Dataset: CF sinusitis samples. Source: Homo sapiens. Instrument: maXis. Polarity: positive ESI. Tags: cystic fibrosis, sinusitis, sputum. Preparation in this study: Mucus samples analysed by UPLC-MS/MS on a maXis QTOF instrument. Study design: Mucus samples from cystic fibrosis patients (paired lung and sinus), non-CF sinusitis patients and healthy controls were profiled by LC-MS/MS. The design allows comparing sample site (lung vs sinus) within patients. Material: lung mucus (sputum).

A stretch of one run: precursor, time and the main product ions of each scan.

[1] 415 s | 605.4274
(104.104 31)
(135.006 29)
(269.074 27)
(302.141 27)
(314.086 19)
(321.241 26)
(330.901 29)
(334.232 33)
(335.263 42)
(339.217 32)
(366.854 35)
(396.840 23)
(404.905 26)
(414.800 24)
(417.163 35)
(440.850 24)
(441.139 24)
(445.501 39)
(451.249 28)
(454.795 25)
(464.034 33)
(464.965 25)
(468.805 19)
(476.815 19)
(498.272 19)
(506.300 26)
(509.022 24)
(510.797 26)
(516.806 26)
(535.269 30)
(545.842 37)
(563.338 35)
(580.255 24)
(584.102 26)
(603.387 19)
(605.426 100)

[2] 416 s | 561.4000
(173.127 5)
(179.117 6)
(222.149 8)
(288.937 5)
(295.219 7)
(312.867 8)
(320.888 8)
(353.873 8)
(360.878 7)
(380.868 6)
(385.180 6)
(386.462 7)
(395.485 6)
(404.801 8)
(404.869 7)
(414.265 5)
(414.857 6)
(415.193 6)
(422.836 6)
(432.255 6)
(442.854 5)
(453.853 4)
(458.993 8)
(470.781 5)
(470.871 6)
(471.148 7)
(479.169 7)
(481.765 4)
(491.520 6)
(496.842 5)
(498.823 6)
(504.198 6)
(511.162 8)
(542.069 7)
(542.291 4)
(561.400 100)

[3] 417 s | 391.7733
(149.021 37)
(153.065 30)
(167.036 31)
(178.091 29)
(184.068 27)
(205.084 45)
(239.878 28)
(244.922 26)
(277.105 27)
(277.182 43)
(289.083 28)
(292.926 28)
(296.894 36)
(297.233 34)
(303.186 26)
(305.205 29)
(310.966 27)
(312.906 30)
(319.195 100)
(320.204 32)
(321.391 33)
(321.872 38)
(325.239 33)
(331.078 32)
(335.875 30)
(337.210 50)
(339.214 27)
(341.873 26)
(345.085 43)
(345.170 29)
(360.376 35)
(360.882 29)
(368.887 37)
(372.267 37)
(376.882 43)
(382.906 33)

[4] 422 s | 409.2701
(107.084 28)
(137.134 27)
(174.016 34)
(184.081 29)
(221.112 29)
(250.945 25)
(264.281 22)
(272.894 22)
(293.178 22)
(293.911 25)
(295.147 31)
(299.158 22)
(300.930 33)
(301.096 28)
(302.887 26)
(307.114 22)
(312.156 32)
(312.842 24)
(320.938 22)
(323.231 39)
(329.895 30)
(332.873 28)
(334.873 22)
(337.201 28)
(339.237 32)
(343.084 27)
(349.886 29)
(354.832 21)
(359.232 29)
(363.162 31)
(368.865 22)
(369.385 28)
(370.883 27)
(405.097 32)
(407.335 28)
(409.272 100)

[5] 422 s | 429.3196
(109.101 38)
(180.960 28)
(181.035 42)
(242.065 32)
(244.911 40)
(271.069 40)
(274.870 33)
(276.883 30)
(278.907 25)
(280.895 49)
(282.913 31)
(292.888 38)
(294.892 35)
(311.299 87)
(312.294 26)
(313.984 34)
(314.870 44)
(334.309 37)
(337.179 48)
(339.221 36)
(345.156 28)
(350.843 34)
(351.171 30)
(356.871 33)
(358.885 54)
(359.262 26)
(359.821 28)
(364.844 28)
(367.884 30)
(369.141 42)
(372.241 39)
(380.817 43)
(388.354 40)
(390.880 36)
(427.243 29)
(429.322 100)

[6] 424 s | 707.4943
(107.969 8)
(184.077 14)
(185.079 7)
(199.100 10)
(292.793 4)
(314.880 10)
(418.876 6)
(436.902 8)
(437.181 7)
(482.818 4)
(488.801 4)
(516.797 8)
(526.776 5)
(534.257 8)
(565.536 5)
(581.061 4)
(583.087 8)
(594.741 3)
(596.723 3)
(601.243 7)
(609.828 4)
(613.756 5)
(621.720 7)
(626.150 3)
(626.752 6)
(654.756 7)
(668.536 4)
(687.430 6)
(689.837 7)
(702.482 4)
(704.667 5)
(705.476 4)
(707.500 100)

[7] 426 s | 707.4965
(184.071 27)
(289.188 12)
(426.835 8)
(436.865 14)
(478.808 9)
(479.801 15)
(483.776 10)
(492.814 6)
(501.221 10)
(530.821 11)
(560.738 14)
(562.818 3)
(564.779 8)
(566.758 11)
(568.669 9)
(574.822 3)
(582.247 8)
(590.749 14)
(592.748 10)
(598.728 11)
(602.742 8)
(615.098 7)
(623.255 5)
(626.418 18)
(627.335 9)
(643.751 15)
(644.762 10)
(646.820 10)
(662.709 7)
(663.247 12)
(686.480 5)
(705.095 9)
(705.275 4)
(705.333 5)
(707.503 100)

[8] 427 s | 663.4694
(320.913 7)
(380.856 6)
(397.935 4)
(400.810 3)
(405.843 7)
(439.110 4)
(463.773 6)
(466.821 3)
(468.857 7)
(474.311 6)
(474.805 8)
(488.810 8)
(500.803 5)
(518.799 4)
(527.758 4)
(535.808 2)
(536.758 8)
(547.299 9)
(555.308 2)
(560.323 4)
(608.767 7)
(660.354 4)
(660.722 5)
(663.469 100)

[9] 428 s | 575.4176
(107.969 8)
(123.047 7)
(174.151 11)
(267.008 7)
(300.288 2)
(316.181 5)
(338.869 4)
(352.859 3)
(367.315 4)
(376.866 4)
(380.907 8)
(384.856 3)
(401.855 4)
(409.826 5)
(414.849 3)
(416.842 4)
(430.788 5)
(442.825 6)
(448.775 5)
(449.306 6)
(460.807 3)
(478.764 2)
(481.804 5)
(486.837 5)
(492.827 3)
(504.765 3)
(512.814 3)
(513.125 5)
(518.803 4)
(526.840 4)
(527.767 2)
(531.037 4)
(556.326 5)
(569.362 3)
(573.387 4)
(575.419 100)

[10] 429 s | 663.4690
(133.044 12)
(147.085 34)
(175.052 33)
(274.096 25)
(335.044 39)
(414.906 29)
(427.325 21)
(460.141 21)
(462.809 18)
(472.830 8)
(479.762 23)
(504.788 22)
(528.815 21)
(531.803 34)
(532.740 29)
(536.771 21)
(542.797 23)
(548.785 19)
(558.497 20)
(566.786 23)
(566.834 14)
(568.778 15)
(572.786 25)
(582.794 23)
(592.777 16)
(600.765 25)
(606.760 21)
(625.851 3)
(629.361 19)
(633.772 15)
(635.763 29)
(663.470 100)

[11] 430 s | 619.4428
(112.052 11)
(201.009 17)
(249.123 16)
(262.920 12)
(276.933 14)
(283.278 13)
(288.886 11)
(308.063 16)
(310.948 14)
(378.832 14)
(392.933 22)
(408.847 12)
(416.850 18)
(440.871 10)
(456.345 11)
(464.356 19)
(465.879 14)
(482.757 12)
(483.768 15)
(488.925 12)
(498.774 9)
(510.829 13)
(516.797 22)
(520.723 13)
(525.831 17)
(540.006 17)
(542.806 13)
(542.982 11)
(544.801 14)
(556.838 23)
(557.293 13)
(558.045 18)
(560.804 13)
(566.208 16)
(576.154 15)
(619.446 100)

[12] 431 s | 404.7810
(104.110 31)
(118.923 44)
(129.105 30)
(132.982 30)
(137.064 50)
(166.062 50)
(181.016 32)
(223.168 35)
(264.270 31)
(283.694 48)
(290.892 36)
(292.905 35)
(310.902 34)
(312.878 34)
(312.913 43)
(313.209 39)
(314.838 33)
(316.858 34)
(319.197 40)
(321.220 37)
(322.215 42)
(326.876 37)
(334.906 34)
(335.223 37)
(337.203 100)
(339.228 37)
(339.925 30)
(342.878 35)
(344.199 30)
(345.892 52)
(348.934 29)
(355.267 32)
(355.867 45)
(357.932 36)
(360.856 39)
(368.384 34)

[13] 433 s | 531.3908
(140.143 6)
(187.088 6)
(194.938 7)
(214.921 3)
(231.047 8)
(237.112 4)
(243.104 7)
(301.161 6)
(321.212 5)
(324.897 5)
(351.860 5)
(351.981 3)
(372.882 7)
(380.872 6)
(409.185 4)
(410.841 4)
(415.258 5)
(419.833 7)
(422.852 4)
(426.807 5)
(428.869 4)
(436.266 4)
(442.825 5)
(451.858 3)
(470.181 6)
(472.497 5)
(476.824 5)
(488.370 4)
(488.815 5)
(497.832 5)
(506.793 3)
(529.387 4)
(529.479 4)
(531.389 100)

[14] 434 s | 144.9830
(103.959 100)
(105.003 50)
(106.004 86)
(121.968 38)
(122.967 52)
(123.965 30)
(124.014 52)
(133.955 23)
(134.940 47)
(138.946 28)
(139.007 48)
(142.022 43)

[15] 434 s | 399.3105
(116.107 14)
(151.153 17)
(184.071 12)
(208.010 12)
(209.943 20)
(210.087 19)
(213.040 12)
(217.107 13)
(218.107 13)
(231.994 15)
(232.938 13)
(233.105 13)
(240.032 13)
(248.251 12)
(264.964 14)
(278.917 13)
(282.947 15)
(287.110 17)
(289.912 13)
(290.913 20)
(306.901 14)
(311.201 12)
(312.881 24)
(320.877 12)
(322.205 16)
(322.887 16)
(329.902 14)
(340.865 14)
(341.361 15)
(350.858 14)
(373.774 16)
(376.368 16)
(377.864 12)
(378.917 13)
(397.336 15)
(399.311 100)

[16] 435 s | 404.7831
(109.105 30)
(146.998 27)
(158.959 19)
(184.071 37)
(184.108 25)
(193.128 24)
(205.084 26)
(226.936 25)
(240.134 24)
(261.158 22)
(265.259 21)
(284.274 30)
(285.954 23)
(291.857 28)
(300.868 21)
(306.978 25)
(319.192 31)
(321.220 25)
(328.920 30)
(334.917 27)
(337.203 100)
(338.222 20)
(339.129 20)
(339.217 24)
(343.183 23)
(364.179 28)
(364.251 31)
(364.756 29)
(364.893 24)
(366.873 20)
(367.361 31)
(368.892 21)
(369.837 20)
(373.259 26)
(378.042 35)
(401.177 30)

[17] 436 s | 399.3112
(97.071 5)
(98.095 6)
(132.987 7)
(141.134 5)
(162.948 9)
(184.073 4)
(185.009 5)
(224.913 6)
(226.873 5)
(229.021 5)
(232.941 5)
(236.910 6)
(258.947 5)
(262.932 5)
(273.885 6)
(276.063 4)
(290.903 5)
(294.860 6)
(298.924 6)
(301.147 6)
(302.164 9)
(316.344 6)
(318.191 6)
(319.894 7)
(321.205 5)
(323.904 5)
(331.218 7)
(335.172 5)
(339.210 4)
(340.366 7)
(352.373 5)
(358.915 5)
(360.901 5)
(367.191 5)
(371.162 5)
(399.310 100)

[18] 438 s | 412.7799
(150.127 49)
(162.956 44)
(184.071 43)
(274.896 38)
(284.090 56)
(289.177 42)
(292.909 41)
(301.139 42)
(305.814 44)
(314.842 47)
(319.197 63)
(321.210 81)
(334.862 41)
(337.199 100)
(345.862 52)
(348.867 58)
(351.306 53)
(352.873 75)
(353.297 45)
(357.239 39)
(359.243 43)
(364.772 55)
(367.880 56)
(368.869 52)
(371.768 50)
(372.773 61)
(377.872 58)
(382.159 43)
(382.898 44)
(386.857 39)
(388.287 46)
(388.893 45)
(389.288 41)
(391.915 40)
(410.757 51)
(411.266 54)

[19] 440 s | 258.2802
(131.004 32)
(134.946 27)
(140.985 11)
(152.952 30)
(156.888 24)
(160.050 28)
(180.922 32)
(182.940 42)
(190.034 10)
(194.910 37)
(198.914 51)
(200.926 75)
(200.954 27)
(201.913 21)
(202.915 41)
(210.926 22)
(212.938 23)
(216.931 93)
(218.936 64)
(221.923 36)
(230.932 58)
(234.942 33)
(235.943 32)
(236.951 100)
(236.995 22)
(237.026 9)
(238.874 12)
(241.199 22)
(245.122 30)
(252.948 21)
(253.857 8)
(253.953 23)
(254.957 62)

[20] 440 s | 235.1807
(131.999 28)
(134.942 40)
(147.027 18)
(152.967 48)
(158.934 56)
(160.990 32)
(161.101 33)
(173.130 10)
(191.946 100)
(198.904 32)
(200.925 29)
(200.951 38)
(214.941 38)
(218.937 34)
(225.042 32)

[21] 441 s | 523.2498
(137.096 38)
(177.091 16)
(181.096 27)
(186.031 22)
(210.942 26)
(223.096 27)
(251.122 25)
(256.914 26)
(285.285 32)
(296.887 24)
(306.256 25)
(314.884 42)
(318.102 35)
(342.900 16)
(349.369 35)
(354.900 40)
(376.963 23)
(382.886 26)
(383.233 28)
(388.880 32)
(390.841 25)
(392.869 20)
(405.859 23)
(408.855 37)
(410.886 19)
(414.055 40)
(414.857 21)
(416.854 27)
(421.225 21)
(421.883 27)
(475.100 13)
(483.177 21)
(505.329 18)
(507.089 31)
(514.822 19)
(523.250 100)

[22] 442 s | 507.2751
(126.997 10)
(217.161 8)
(261.139 7)
(262.907 9)
(298.914 7)
(314.888 7)
(325.212 10)
(339.214 7)
(340.922 11)
(340.975 7)
(345.156 10)
(354.885 7)
(356.837 7)
(359.184 9)
(359.334 7)
(368.136 9)
(370.883 7)
(371.872 7)
(372.874 7)
(373.332 8)
(393.829 9)
(394.825 7)
(398.173 7)
(403.783 9)
(404.856 13)
(405.338 8)
(408.171 7)
(415.185 8)
(418.848 7)
(427.370 9)
(461.273 7)
(489.219 9)
(504.318 7)
(504.394 7)
(504.846 7)
(507.275 100)

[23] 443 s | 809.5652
(135.009 15)
(184.076 100)
(186.074 21)
(207.999 17)
(400.281 17)
(449.222 11)
(474.398 13)
(524.289 12)
(569.248 14)
(611.732 18)
(621.765 14)
(625.531 10)
(627.535 18)
(628.544 17)
(659.234 18)
(664.770 13)
(669.602 11)
(676.686 15)
(680.725 11)
(703.194 25)
(714.720 13)
(720.654 14)
(724.763 12)
(726.140 11)
(728.695 13)
(749.528 14)
(751.536 27)
(752.520 17)
(753.556 15)
(762.610 11)
(764.667 11)
(792.661 12)
(805.629 15)
(806.561 17)
(807.647 11)
(809.571 22)

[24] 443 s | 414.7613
(162.945 47)
(171.002 45)
(223.094 59)
(224.105 53)
(237.943 39)
(244.219 48)
(261.914 40)
(276.850 49)
(289.916 43)
(297.175 44)
(307.860 48)
(313.218 43)
(315.216 42)
(316.953 43)
(319.199 100)
(320.203 55)
(321.210 56)
(322.208 43)
(322.898 49)
(331.129 57)
(335.139 40)
(335.172 42)
(337.215 52)
(339.226 50)
(341.189 42)
(341.233 74)
(342.882 52)
(348.863 47)
(353.884 43)
(358.229 41)
(372.164 44)
(389.763 63)
(390.896 57)
(391.191 47)
(412.719 46)

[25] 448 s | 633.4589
(200.952 9)
(225.998 7)
(272.122 6)
(286.180 10)
(287.150 8)
(310.962 8)
(311.180 5)
(341.247 5)
(359.262 6)
(360.251 9)
(387.194 6)
(390.884 8)
(392.250 6)
(395.750 13)
(402.885 6)
(419.858 12)
(422.852 10)
(453.866 8)
(458.209 11)
(460.794 10)
(470.807 5)
(482.779 3)
(500.153 7)
(502.746 7)
(502.809 9)
(505.025 3)
(516.806 7)
(535.315 4)
(545.824 9)
(548.062 8)
(557.265 8)
(562.558 7)
(570.754 10)
(570.811 6)
(617.569 5)
(633.460 100)

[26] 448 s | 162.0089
(88.954 41)
(106.962 33)
(120.078 46)
(128.024 45)
(131.059 38)
(134.093 98)
(134.945 40)
(135.108 100)
(145.074 28)
(146.080 35)
(148.114 43)
(149.117 33)
(149.939 31)
(150.955 47)
(152.945 28)

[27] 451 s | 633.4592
(139.005 11)
(158.961 10)
(199.187 9)
(227.128 12)
(229.024 12)
(264.957 10)
(293.137 9)
(328.014 12)
(340.230 9)
(346.959 12)
(352.867 14)
(360.006 14)
(361.215 8)
(362.923 13)
(394.912 9)
(414.796 12)
(430.891 10)
(432.868 10)
(435.821 12)
(448.830 11)
(486.784 11)
(492.805 9)
(500.847 9)
(502.287 10)
(508.838 10)
(510.788 12)
(522.746 8)
(542.764 11)
(546.498 12)
(558.765 9)
(566.775 18)
(571.082 12)
(587.117 12)
(599.848 15)
(630.415 10)
(633.464 100)

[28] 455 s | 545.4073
(124.986 11)
(184.073 9)
(213.072 7)
(214.097 10)
(219.019 8)
(232.978 5)
(233.099 8)
(264.268 7)
(277.172 7)
(282.104 6)
(309.185 11)
(320.749 10)
(320.849 9)
(350.247 5)
(362.934 8)
(378.278 8)
(386.877 6)
(388.891 7)
(402.845 5)
(402.877 8)
(405.847 9)
(427.160 5)
(432.433 5)
(436.819 7)
(440.863 4)
(450.877 9)
(473.843 6)
(477.820 6)
(478.329 6)
(485.274 9)
(498.276 7)
(499.850 5)
(507.044 7)
(518.835 5)
(541.207 7)
(545.407 100)

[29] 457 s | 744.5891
(184.075 100)
(184.887 5)
(185.071 13)
(370.890 5)
(388.185 8)
(392.333 6)
(406.316 7)
(413.272 7)
(415.230 5)
(462.826 5)
(465.351 5)
(471.200 5)
(487.856 6)
(516.870 6)
(531.766 4)
(537.514 5)
(539.338 6)
(540.342 5)
(550.801 5)
(562.813 6)
(568.778 5)
(590.550 5)
(601.516 5)
(605.554 27)
(606.556 10)
(638.591 6)
(640.735 5)
(644.024 8)
(645.955 5)
(653.203 6)
(677.484 6)
(702.302 6)
(726.392 7)
(741.337 4)
(741.581 7)
(744.595 17)

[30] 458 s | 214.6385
(95.085 19)
(107.961 21)
(112.994 15)
(125.989 14)
(131.002 100)
(134.938 14)
(140.921 13)
(146.111 7)
(149.014 49)
(150.017 18)
(152.927 7)
(158.929 11)
(164.961 14)
(166.979 12)
(167.028 13)
(171.966 15)
(173.966 6)
(174.973 18)
(175.123 18)
(177.091 7)
(188.026 17)
(208.978 12)

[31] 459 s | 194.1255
(94.017 31)
(98.970 6)
(109.101 48)
(110.011 31)
(112.993 28)
(131.003 100)
(133.104 20)
(137.120 22)
(149.008 31)
(152.013 14)
(153.004 20)
(172.983 23)

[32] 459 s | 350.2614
(95.085 10)
(103.022 8)
(109.100 8)
(112.029 100)
(121.034 8)
(123.117 10)
(131.002 51)
(149.013 29)
(150.015 5)
(175.028 6)
(194.124 8)
(203.131 11)
(205.038 10)
(212.137 6)
(223.051 64)
(224.054 9)
(231.145 60)
(231.186 8)
(231.213 5)
(232.031 4)
(239.237 15)
(240.146 15)
(241.066 6)
(291.208 4)
(295.196 58)
(296.204 21)
(299.192 4)
(313.206 72)
(313.277 12)
(314.207 15)
(314.276 7)
(331.218 53)
(332.223 13)
(339.230 6)
(348.168 5)
(350.263 16)

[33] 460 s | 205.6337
(95.087 10)
(98.976 32)
(99.030 3)
(99.081 13)
(100.992 11)
(102.988 11)
(109.100 22)
(110.107 10)
(112.990 39)
(114.041 13)
(116.984 11)
(119.003 10)
(120.076 9)
(130.957 5)
(131.002 100)
(132.007 22)
(132.964 9)
(133.058 6)
(134.993 8)
(148.110 11)
(149.012 44)
(150.008 8)
(151.014 7)
(153.006 18)
(156.047 7)
(167.023 12)
(180.128 8)
(186.941 8)
(189.152 5)

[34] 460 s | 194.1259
(98.974 37)
(99.103 11)
(112.991 71)
(113.945 27)
(131.001 55)
(132.002 17)
(134.942 30)
(135.005 40)
(135.053 32)
(136.971 17)
(149.012 100)

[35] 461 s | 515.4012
(137.131 2)
(207.058 2)
(222.137 2)
(223.041 2)
(231.141 9)
(240.151 4)
(295.199 2)
(308.164 2)
(313.216 3)
(349.287 2)
(350.073 2)
(350.204 2)
(350.261 100)
(350.762 49)
(351.262 16)
(351.759 5)
(352.258 3)
(352.328 2)
(353.255 3)
(359.270 3)
(359.764 2)
(360.274 2)
(369.236 2)
(371.254 2)
(371.283 3)
(386.309 2)
(387.241 4)
(405.267 2)
(417.240 2)
(419.234 2)
(430.829 2)
(441.682 2)
(459.232 2)
(461.276 2)
(500.825 2)
(513.815 2)

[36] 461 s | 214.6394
(91.055 21)
(94.073 25)
(98.976 28)
(112.992 75)
(113.937 23)
(126.039 30)
(131.002 100)
(132.902 18)
(132.925 10)
(140.013 21)
(149.010 32)
(151.014 33)
(159.002 26)
(167.028 31)
(169.970 32)
(173.935 28)
(179.019 34)
(186.099 23)
(209.073 24)

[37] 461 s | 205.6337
(95.017 14)
(95.083 10)
(98.977 18)
(100.994 7)
(109.098 18)
(112.991 14)
(116.965 12)
(123.122 14)
(126.036 13)
(131.002 100)
(133.007 13)
(133.030 12)
(134.996 10)
(144.000 14)
(149.011 26)
(149.165 5)
(150.022 14)
(167.025 24)
(175.964 11)
(182.981 11)
(193.958 16)

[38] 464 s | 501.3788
(123.038 8)
(167.005 7)
(179.109 8)
(181.086 8)
(228.979 9)
(262.952 7)
(263.243 7)
(292.912 10)
(299.936 6)
(300.888 7)
(301.216 9)
(309.907 10)
(310.885 7)
(312.301 8)
(321.198 6)
(322.866 10)
(327.841 7)
(336.926 8)
(344.838 7)
(360.859 6)
(363.905 9)
(370.859 5)
(378.801 7)
(381.027 8)
(381.190 4)
(386.873 7)
(405.229 8)
(407.838 6)
(412.816 6)
(415.181 7)
(416.829 8)
(426.831 7)
(469.219 6)
(471.187 5)
(478.324 8)
(501.378 100)

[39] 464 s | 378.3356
(101.026 6)
(153.021 57)
(160.925 61)
(162.946 32)
(198.920 27)
(205.078 34)
(216.912 17)
(222.034 39)
(240.921 35)
(256.885 28)
(258.895 69)
(266.164 22)
(266.891 38)
(274.894 44)
(290.899 35)
(291.915 50)
(292.924 61)
(293.175 51)
(294.903 57)
(299.998 58)
(308.909 48)
(311.192 85)
(311.717 46)
(311.928 34)
(312.912 100)
(313.902 43)
(316.879 55)
(318.067 46)
(320.898 10)
(326.912 43)
(329.935 40)
(331.216 39)
(333.229 36)
(339.228 43)
(355.883 58)
(373.232 28)

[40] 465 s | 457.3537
(107.969 10)
(135.021 8)
(171.943 8)
(223.959 13)
(241.966 9)
(256.914 9)
(272.921 8)
(290.014 11)
(290.933 10)
(292.892 9)
(295.206 9)
(296.866 10)
(306.866 8)
(308.947 7)
(322.222 7)
(324.875 8)
(326.153 10)
(331.215 8)
(337.215 11)
(341.284 9)
(344.199 10)
(351.137 8)
(361.052 9)
(361.200 8)
(363.234 7)
(364.920 9)
(368.365 8)
(372.882 8)
(372.913 10)
(380.068 11)
(409.161 8)
(410.874 11)
(415.250 9)
(452.324 10)
(455.406 10)
(457.354 100)
